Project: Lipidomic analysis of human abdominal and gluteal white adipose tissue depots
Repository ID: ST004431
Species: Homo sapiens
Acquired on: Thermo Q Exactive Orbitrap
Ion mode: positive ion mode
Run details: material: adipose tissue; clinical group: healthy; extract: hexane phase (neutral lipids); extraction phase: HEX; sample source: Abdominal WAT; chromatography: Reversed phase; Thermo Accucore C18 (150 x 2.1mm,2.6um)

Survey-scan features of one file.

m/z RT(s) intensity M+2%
363.2285 329 1.0e5 -
803.5440 332 1.2e6 -
422.3269 332 9.6e5 -
454.2934 332 9.1e5 -
461.3640 332 5.8e5 -
288.9224 332 5.5e5 -
540.4269 332 3.8e5 -
259.1545 332 3.6e5 -
450.3585 332 3.6e5 -
798.5900 332 3.2e5 -
261.1488 332 2.8e5 -
473.3250 332 2.6e5 -
481.2555 332 2.1e5 -
572.9346 332 1.8e5 -
1124.8258 332 1.5e5 -
550.9215 332 1.4e5 -
480.4267 332 1.3e5 -
524.4529 332 1.2e5 -
490.3751 332 8.3e4 -
391.8296 332 8.2e4 -
326.2328 332 7.7e4 -
544.4224 332 7.4e4 -
629.5556 332 7.0e4 -
948.7200 335 3.4e5 23
1080.7992 335 2.3e5 -
845.6116 335 1.7e5 -
840.6561 335 1.6e5 -
474.3796 335 1.4e5 -
659.2880 335 1.1e5 -
337.2355 335 7.2e4 -
365.2781 335 6.4e4 -
550.4200 338 4.8e5 -
904.6941 338 4.0e5 23
518.4059 338 1.0e5 -
285.2064 338 8.2e4 -
545.4613 338 8.0e4 -
792.6722 338 7.7e4 -
257.1903 338 7.0e4 -
499.0799 338 6.6e4 -
402.3582 340 1.4e6 -
783.5755 340 9.2e5 -
816.6415 340 5.5e5 -
430.3900 340 3.4e5 -
992.7465 340 3.4e5 -
554.4792 340 2.6e5 -
436.3999 340 1.9e5 -
478.3365 340 8.1e4 -
852.7962 340 8.1e4 -
336.1289 340 7.8e4 -
375.8444 340 7.4e4 -
505.3905 343 1.4e6 -
860.6677 343 5.1e5 24
301.2378 343 4.3e5 -
334.8760 343 1.2e5 -
462.3678 343 1.1e5 -
252.0504 343 7.5e4 -
443.8325 343 6.5e4 -
304.1547 343 5.9e4 -
478.1789 346 2.5e5 -
451.3193 346 1.6e5 -
538.1457 346 8.3e4 -
453.8618 346 7.3e4 -
404.3011 346 7.3e4 -
288.2536 346 7.1e4 -
906.7748 346 6.6e4 -
251.0004 346 6.1e4 -
824.6619 348 2.5e5 -
484.3806 348 2.3e5 -
392.3737 348 2.1e5 -
729.5922 348 2.1e5 -
298.3107 348 1.6e5 -
427.2827 348 1.2e5 -
405.3006 348 1.2e5 -
375.3472 348 1.1e5 -
583.8798 348 7.5e4 -
464.8954 348 7.2e4 -
504.3220 348 7.0e4 -
772.6153 351 5.4e5 -
932.6257 351 4.4e5 -
829.6173 351 3.2e5 -
504.3895 351 8.0e4 -
370.2953 351 6.1e4 -
513.4186 351 6.0e4 -
372.3277 356 1.1e6 -
728.5888 356 5.0e5 -
386.3997 356 1.4e5 -
470.3510 356 6.1e4 -
304.8960 356 5.8e4 -
331.3208 359 1.2e5 -
328.3579 359 7.7e4 -
476.3297 362 1.5e6 -
459.3029 362 9.6e5 -
338.3420 362 7.3e5 -
684.5628 362 4.3e5 -
424.8976 362 1.7e5 -
641.5397 362 1.5e5 -
400.1821 362 8.8e4 -
818.6485 362 8.1e4 -
261.1118 362 6.3e4 -
322.1865 362 6.0e4 -
